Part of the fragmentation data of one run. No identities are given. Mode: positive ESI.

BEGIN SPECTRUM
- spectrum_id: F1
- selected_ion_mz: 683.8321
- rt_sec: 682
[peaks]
pk 117.089 71 | pk 351.229 41 | pk 365.137 35 | pk 380.248 52
pk 389.254 66 | pk 409.268 81 | pk 409.771 39 | pk 438.288 93
pk 447.298 78 | pk 467.311 100 | pk 467.812 36 | pk 496.332 77
pk 505.337 53 | pk 525.355 66 | pk 563.378 47 | pk 583.394 35
pk 621.423 53 | pk 679.460 80
END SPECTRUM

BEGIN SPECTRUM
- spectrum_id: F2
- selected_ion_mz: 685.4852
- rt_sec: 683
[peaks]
pk 186.125 46 | pk 313.204 44 | pk 380.248 72 | pk 389.255 83
pk 409.269 100 | pk 438.292 93 | pk 438.789 52 | pk 447.297 90
pk 467.312 100 | pk 467.809 52 | pk 496.336 83 | pk 496.836 47
pk 505.338 82 | pk 525.354 87 | pk 554.372 60 | pk 563.377 84
pk 621.422 89 | pk 679.464 93
END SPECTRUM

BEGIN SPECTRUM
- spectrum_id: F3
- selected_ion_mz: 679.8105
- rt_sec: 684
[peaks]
pk 117.093 23 | pk 337.107 51 | pk 365.139 100 | pk 366.141 20
pk 380.247 34 | pk 389.259 18 | pk 409.269 22 | pk 409.770 18
pk 438.289 36 | pk 438.793 17 | pk 447.295 28 | pk 467.312 32
pk 496.336 26 | pk 505.336 28 | pk 525.352 17 | pk 563.380 22
pk 676.790 18 | pk 677.458 18
END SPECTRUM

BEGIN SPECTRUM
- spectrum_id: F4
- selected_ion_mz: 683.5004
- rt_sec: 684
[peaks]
pk 117.092 38 | pk 351.226 42 | pk 366.140 50 | pk 380.246 45
pk 389.255 78 | pk 409.269 100 | pk 409.771 51 | pk 438.289 91
pk 447.294 81 | pk 467.311 92 | pk 467.816 42 | pk 496.331 61
pk 496.830 60 | pk 505.338 56 | pk 525.348 65 | pk 563.381 53
pk 621.420 47 | pk 679.462 60
END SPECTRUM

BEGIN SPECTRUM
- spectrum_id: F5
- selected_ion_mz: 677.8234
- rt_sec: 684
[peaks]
pk 117.090 12 | pk 175.134 13 | pk 186.126 12 | pk 313.200 14
pk 337.108 45 | pk 351.228 13 | pk 365.138 100 | pk 366.140 16
pk 380.248 14 | pk 389.255 18 | pk 409.273 22 | pk 438.289 28
pk 438.790 17 | pk 447.296 30 | pk 467.311 24 | pk 496.334 33
pk 525.354 20 | pk 563.378 16
END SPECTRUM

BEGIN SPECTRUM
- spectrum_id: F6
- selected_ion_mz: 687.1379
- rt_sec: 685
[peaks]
pk 117.091 2 | pk 313.199 2 | pk 380.250 3 | pk 389.254 3
pk 409.268 4 | pk 409.772 2 | pk 438.289 5 | pk 438.795 2
pk 447.295 4 | pk 467.312 4 | pk 496.332 4 | pk 505.340 3
pk 525.354 3 | pk 554.377 2 | pk 563.379 3 | pk 621.422 4
pk 679.465 3 | pk 687.138 100
END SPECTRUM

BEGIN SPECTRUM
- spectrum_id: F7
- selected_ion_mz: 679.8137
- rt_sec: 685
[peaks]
pk 175.134 28 | pk 313.199 22 | pk 337.108 51 | pk 365.138 100
pk 366.143 28 | pk 380.248 30 | pk 389.255 34 | pk 409.269 31
pk 438.291 41 | pk 438.793 22 | pk 447.297 52 | pk 467.311 38
pk 467.809 24 | pk 496.328 32 | pk 505.339 42 | pk 525.357 32
pk 563.380 25 | pk 621.422 26
END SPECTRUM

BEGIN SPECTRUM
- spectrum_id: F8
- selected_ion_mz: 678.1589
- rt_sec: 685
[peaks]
pk 117.091 14 | pk 175.133 18 | pk 337.107 48 | pk 365.140 100
pk 366.142 13 | pk 380.245 24 | pk 389.254 25 | pk 409.269 38
pk 438.292 26 | pk 438.791 13 | pk 447.297 36 | pk 467.306 33
pk 467.815 21 | pk 496.332 27 | pk 496.831 14 | pk 505.334 18
pk 525.355 21 | pk 621.419 13
END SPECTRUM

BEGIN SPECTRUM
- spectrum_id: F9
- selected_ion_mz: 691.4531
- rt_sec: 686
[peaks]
pk 174.072 5 | pk 203.092 5 | pk 232.115 4 | pk 249.064 6
pk 307.102 4 | pk 621.421 5 | pk 687.473 13 | pk 687.805 100
pk 688.145 71 | pk 688.475 30 | pk 688.808 7 | pk 689.146 5
pk 691.457 9
END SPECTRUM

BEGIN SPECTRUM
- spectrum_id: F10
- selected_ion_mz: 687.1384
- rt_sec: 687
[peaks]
pk 117.091 3 | pk 175.134 2 | pk 380.245 3 | pk 389.252 3
pk 409.270 4 | pk 438.291 4 | pk 438.794 2 | pk 447.296 5
pk 467.311 4 | pk 467.815 2 | pk 496.332 3 | pk 496.836 2
pk 505.340 3 | pk 525.354 3 | pk 563.379 3 | pk 621.421 3
pk 679.463 5 | pk 687.138 100
END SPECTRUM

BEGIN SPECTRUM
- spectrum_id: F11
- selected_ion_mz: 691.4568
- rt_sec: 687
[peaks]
pk 563.376 5 | pk 687.475 19 | pk 687.809 100 | pk 688.142 64
pk 688.474 29 | pk 688.807 10 | pk 691.461 8
END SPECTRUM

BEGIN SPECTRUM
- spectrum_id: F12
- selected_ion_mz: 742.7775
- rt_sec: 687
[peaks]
pk 686.803 83 | pk 687.138 100 | pk 687.471 60 | pk 687.813 20
pk 688.146 11
END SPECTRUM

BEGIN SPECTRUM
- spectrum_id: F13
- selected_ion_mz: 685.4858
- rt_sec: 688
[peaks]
pk 117.091 41 | pk 186.125 43 | pk 313.202 44 | pk 351.227 41
pk 380.249 84 | pk 389.253 77 | pk 409.270 82 | pk 438.290 90
pk 438.792 51 | pk 447.296 100 | pk 467.311 96 | pk 467.816 51
pk 496.331 95 | pk 505.337 70 | pk 525.354 47 | pk 563.379 78
pk 621.420 57 | pk 679.465 88
END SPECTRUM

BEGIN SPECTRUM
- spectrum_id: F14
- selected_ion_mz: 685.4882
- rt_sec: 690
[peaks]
pk 313.201 50 | pk 351.228 51 | pk 380.249 61 | pk 389.254 73
pk 409.269 73 | pk 438.290 100 | pk 438.793 43 | pk 447.296 84
pk 467.310 90 | pk 467.813 47 | pk 496.330 51 | pk 496.835 41
pk 505.336 74 | pk 525.352 52 | pk 563.378 80 | pk 621.419 90
pk 679.460 84 | pk 680.464 40
END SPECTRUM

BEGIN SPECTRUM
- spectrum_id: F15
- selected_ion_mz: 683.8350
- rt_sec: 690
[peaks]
pk 117.091 42 | pk 351.229 41 | pk 380.247 73 | pk 389.255 73
pk 409.268 79 | pk 409.771 42 | pk 438.291 100 | pk 447.297 94
pk 467.312 100 | pk 467.810 43 | pk 496.330 74 | pk 496.835 42
pk 505.338 78 | pk 525.352 50 | pk 563.378 65 | pk 621.420 76
pk 679.465 81 | pk 680.469 41
END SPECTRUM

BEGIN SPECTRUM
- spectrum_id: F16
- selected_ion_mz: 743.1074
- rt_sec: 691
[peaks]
pk 686.464 6 | pk 686.804 87 | pk 687.139 100 | pk 687.473 66
pk 687.807 31 | pk 688.145 11
END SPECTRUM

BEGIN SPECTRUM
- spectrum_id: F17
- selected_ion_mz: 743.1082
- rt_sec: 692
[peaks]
pk 686.806 88 | pk 687.139 100 | pk 687.472 64 | pk 687.812 33
pk 688.148 22 | pk 688.471 5
END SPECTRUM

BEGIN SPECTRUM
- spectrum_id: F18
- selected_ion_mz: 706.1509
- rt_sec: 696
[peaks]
pk 313.201 3 | pk 365.138 44 | pk 366.140 8 | pk 380.247 4
pk 380.751 3 | pk 389.248 4 | pk 409.264 5 | pk 409.770 3
pk 438.293 6 | pk 447.294 6 | pk 448.296 3 | pk 496.330 3
pk 525.351 6 | pk 554.368 4 | pk 621.424 4 | pk 679.453 5
pk 687.473 3 | pk 706.151 100
END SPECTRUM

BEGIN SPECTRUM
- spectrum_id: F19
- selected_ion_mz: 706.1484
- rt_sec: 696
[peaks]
pk 115.073 3 | pk 117.091 3 | pk 365.139 34 | pk 366.144 8
pk 380.246 3 | pk 380.748 3 | pk 389.248 4 | pk 409.265 7
pk 409.766 3 | pk 437.284 3 | pk 438.293 6 | pk 438.800 3
pk 447.298 4 | pk 496.330 4 | pk 505.341 3 | pk 563.382 4
pk 679.456 5 | pk 706.150 100
END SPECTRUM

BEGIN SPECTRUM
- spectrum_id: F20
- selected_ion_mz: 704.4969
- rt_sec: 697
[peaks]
pk 175.133 10 | pk 233.180 14 | pk 351.229 10 | pk 365.138 100
pk 389.254 17 | pk 409.270 24 | pk 438.290 29 | pk 438.789 10
pk 447.291 15 | pk 467.311 38 | pk 467.812 18 | pk 468.316 12
pk 496.339 16 | pk 505.336 12 | pk 525.358 13 | pk 563.370 11
pk 621.419 15 | pk 679.466 12
END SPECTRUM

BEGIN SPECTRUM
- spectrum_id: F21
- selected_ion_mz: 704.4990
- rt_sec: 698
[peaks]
pk 117.091 11 | pk 175.134 13 | pk 186.126 19 | pk 365.138 100
pk 366.141 16 | pk 371.241 14 | pk 380.246 17 | pk 389.260 18
pk 409.267 22 | pk 438.291 31 | pk 447.298 30 | pk 467.320 25
pk 496.330 17 | pk 505.337 24 | pk 525.353 20 | pk 563.371 16
pk 621.419 11 | pk 679.455 14
END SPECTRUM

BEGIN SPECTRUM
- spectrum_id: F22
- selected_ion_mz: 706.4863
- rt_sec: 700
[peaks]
pk 351.229 3 | pk 365.137 16 | pk 366.143 3 | pk 380.248 3
pk 380.755 2 | pk 389.250 3 | pk 409.268 4 | pk 438.290 5
pk 447.295 5 | pk 467.314 4 | pk 496.334 4 | pk 496.826 2
pk 505.338 3 | pk 554.376 3 | pk 563.374 3 | pk 621.424 4
pk 679.459 4 | pk 706.486 100
END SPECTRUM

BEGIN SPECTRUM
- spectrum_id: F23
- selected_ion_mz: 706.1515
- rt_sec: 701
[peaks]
pk 117.091 3 | pk 365.138 10 | pk 380.247 4 | pk 389.254 4
pk 409.270 6 | pk 409.774 3 | pk 438.292 3 | pk 447.297 4
pk 467.312 5 | pk 467.818 3 | pk 496.331 5 | pk 496.835 3
pk 505.337 5 | pk 525.352 3 | pk 563.379 4 | pk 621.427 3
pk 679.458 4 | pk 706.151 100
END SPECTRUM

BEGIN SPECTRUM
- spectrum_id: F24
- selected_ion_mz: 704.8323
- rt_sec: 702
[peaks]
pk 117.091 46 | pk 186.125 36 | pk 365.140 100 | pk 380.245 47
pk 389.253 58 | pk 409.268 55 | pk 438.290 89 | pk 447.295 89
pk 467.313 64 | pk 467.813 53 | pk 496.334 77 | pk 496.834 35
pk 505.338 40 | pk 525.350 52 | pk 554.372 36 | pk 563.381 47
pk 621.420 41 | pk 679.460 65
END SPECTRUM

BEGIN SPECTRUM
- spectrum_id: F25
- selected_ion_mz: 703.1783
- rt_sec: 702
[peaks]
pk 117.090 47 | pk 186.126 38 | pk 351.231 42 | pk 365.136 78
pk 380.247 69 | pk 389.252 62 | pk 409.269 78 | pk 438.291 83
pk 447.295 74 | pk 467.311 100 | pk 467.813 38 | pk 496.336 75
pk 496.834 43 | pk 505.336 69 | pk 554.375 42 | pk 563.380 43
pk 621.417 52 | pk 679.462 81
END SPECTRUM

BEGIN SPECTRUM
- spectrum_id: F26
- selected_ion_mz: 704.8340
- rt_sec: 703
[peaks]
pk 117.093 31 | pk 175.134 28 | pk 365.138 100 | pk 380.249 66
pk 389.252 62 | pk 409.271 54 | pk 438.289 61 | pk 438.789 31
pk 447.295 62 | pk 467.309 65 | pk 496.328 56 | pk 496.832 35
pk 505.337 48 | pk 525.347 35 | pk 563.376 48 | pk 583.393 36
pk 621.421 42 | pk 679.463 65
END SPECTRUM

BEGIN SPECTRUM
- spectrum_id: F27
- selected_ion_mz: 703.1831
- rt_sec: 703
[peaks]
pk 117.091 35 | pk 365.140 42 | pk 380.246 45 | pk 389.255 51
pk 409.269 76 | pk 409.771 36 | pk 438.288 84 | pk 438.791 39
pk 447.295 59 | pk 467.309 100 | pk 467.813 36 | pk 496.330 71
pk 505.339 56 | pk 525.353 42 | pk 554.374 36 | pk 563.378 45
pk 621.423 46 | pk 679.464 51
END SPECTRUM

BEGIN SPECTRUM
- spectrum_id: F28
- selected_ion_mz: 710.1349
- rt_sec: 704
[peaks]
pk 365.138 8 | pk 706.149 8 | pk 706.485 95 | pk 706.819 100
pk 707.154 63 | pk 707.487 27 | pk 707.822 7
END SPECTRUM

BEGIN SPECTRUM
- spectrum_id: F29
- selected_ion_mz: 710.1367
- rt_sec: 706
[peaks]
pk 365.137 9 | pk 706.153 7 | pk 706.485 100 | pk 706.819 100
pk 707.153 62 | pk 707.488 23 | pk 707.822 7
END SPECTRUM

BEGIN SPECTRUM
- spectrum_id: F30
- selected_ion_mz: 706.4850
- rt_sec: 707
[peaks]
pk 117.089 2 | pk 313.200 2 | pk 365.138 4 | pk 380.246 3
pk 389.253 2 | pk 409.269 4 | pk 438.289 5 | pk 447.296 3
pk 467.310 5 | pk 467.813 2 | pk 496.331 2 | pk 496.833 2
pk 505.336 3 | pk 525.350 3 | pk 563.378 3 | pk 621.422 3
pk 679.465 3 | pk 706.484 100
END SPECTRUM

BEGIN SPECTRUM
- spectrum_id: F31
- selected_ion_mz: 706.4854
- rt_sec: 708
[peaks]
pk 117.090 2 | pk 365.140 4 | pk 380.247 3 | pk 389.254 3
pk 409.269 5 | pk 438.290 4 | pk 438.789 2 | pk 447.293 4
pk 467.312 4 | pk 467.813 2 | pk 496.331 3 | pk 505.336 3
pk 525.353 3 | pk 554.373 2 | pk 563.379 3 | pk 621.421 3
pk 679.461 3 | pk 706.485 100
END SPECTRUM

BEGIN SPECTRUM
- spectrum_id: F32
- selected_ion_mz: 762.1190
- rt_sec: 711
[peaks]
pk 706.151 70 | pk 706.485 100 | pk 706.817 57 | pk 707.152 26
pk 707.487 11
END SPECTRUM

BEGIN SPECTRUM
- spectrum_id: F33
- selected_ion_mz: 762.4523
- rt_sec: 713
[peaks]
pk 706.150 73 | pk 706.484 100 | pk 706.612 5 | pk 706.816 58
pk 707.153 31 | pk 707.491 8 | pk 707.828 4
END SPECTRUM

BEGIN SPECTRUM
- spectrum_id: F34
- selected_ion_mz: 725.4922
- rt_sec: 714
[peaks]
pk 115.074 6 | pk 157.122 4 | pk 350.219 5 | pk 429.287 6
pk 438.289 7 | pk 466.798 5 | pk 467.312 10 | pk 505.332 6
pk 525.352 8 | pk 563.380 6 | pk 564.377 5 | pk 583.894 5
pk 706.151 6 | pk 706.483 9 | pk 706.819 5 | pk 725.496 100
END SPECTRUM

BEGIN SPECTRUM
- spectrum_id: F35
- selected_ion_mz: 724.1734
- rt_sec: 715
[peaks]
pk 337.111 69 | pk 380.242 100 | pk 466.302 70 | pk 467.316 70
pk 496.836 87 | pk 505.339 70 | pk 525.343 68 | pk 525.856 61
pk 679.473 90
END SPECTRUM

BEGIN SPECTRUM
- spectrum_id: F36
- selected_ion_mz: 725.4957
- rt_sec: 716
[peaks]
pk 175.136 3 | pk 380.251 4 | pk 409.258 5 | pk 409.773 4
pk 438.288 11 | pk 438.797 4 | pk 447.296 7 | pk 466.306 4
pk 467.320 6 | pk 496.330 6 | pk 505.342 4 | pk 524.339 3
pk 525.347 6 | pk 554.374 4 | pk 563.391 4 | pk 583.892 3
pk 706.487 3 | pk 725.494 100
END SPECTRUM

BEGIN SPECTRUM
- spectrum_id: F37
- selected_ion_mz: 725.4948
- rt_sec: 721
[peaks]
pk 115.078 2 | pk 175.130 2 | pk 380.250 3 | pk 409.265 6
pk 409.764 2 | pk 438.288 8 | pk 447.299 3 | pk 458.304 2
pk 467.307 3 | pk 467.810 2 | pk 496.334 2 | pk 505.333 3
pk 525.348 5 | pk 554.373 4 | pk 563.371 4 | pk 621.426 3
pk 679.463 2 | pk 725.495 100
END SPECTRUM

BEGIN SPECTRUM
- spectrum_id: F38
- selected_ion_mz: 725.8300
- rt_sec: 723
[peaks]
pk 117.092 3 | pk 186.123 2 | pk 351.226 2 | pk 351.736 1
pk 380.244 2 | pk 389.257 2 | pk 409.271 3 | pk 438.795 2
pk 447.293 2 | pk 467.308 2 | pk 496.328 3 | pk 496.834 2
pk 505.329 2 | pk 525.359 3 | pk 554.368 2 | pk 554.884 2
pk 621.418 3 | pk 725.829 100
END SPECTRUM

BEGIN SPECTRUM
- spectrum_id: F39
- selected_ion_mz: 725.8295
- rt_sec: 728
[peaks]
pk 380.246 1 | pk 380.755 1 | pk 389.257 1 | pk 409.269 2
pk 409.769 1 | pk 438.285 1 | pk 438.789 1 | pk 447.294 2
pk 467.307 2 | pk 467.815 1 | pk 496.329 2 | pk 496.834 1
pk 525.348 1 | pk 525.853 1 | pk 621.419 1 | pk 679.468 2
pk 680.468 1 | pk 725.831 100
END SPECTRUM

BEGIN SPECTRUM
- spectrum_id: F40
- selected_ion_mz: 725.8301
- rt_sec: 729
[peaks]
pk 226.951 1 | pk 320.864 1 | pk 380.253 1 | pk 409.269 1
pk 438.286 2 | pk 439.287 1 | pk 447.300 1 | pk 467.304 1
pk 467.816 1 | pk 496.331 1 | pk 496.833 1 | pk 505.337 1
pk 554.866 1 | pk 583.395 2 | pk 621.431 1 | pk 706.151 1
pk 706.483 1 | pk 725.830 100
END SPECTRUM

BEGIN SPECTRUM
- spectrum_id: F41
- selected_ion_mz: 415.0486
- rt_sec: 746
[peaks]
pk 105.033 29 | pk 149.060 100 | pk 150.064 6 | pk 150.985 13
pk 168.997 6 | pk 195.009 10 | pk 212.986 12 | pk 230.996 4
pk 239.002 14 | pk 265.019 5 | pk 283.027 22
END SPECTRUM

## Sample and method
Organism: Homo sapiens
MS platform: maXis
Preparation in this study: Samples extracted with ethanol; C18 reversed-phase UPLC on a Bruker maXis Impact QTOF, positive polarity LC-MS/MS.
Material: skin swab
Method: C18 RP-UPLC maXis Impact positive mode
Clinical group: healthy late preterm infant
Accession: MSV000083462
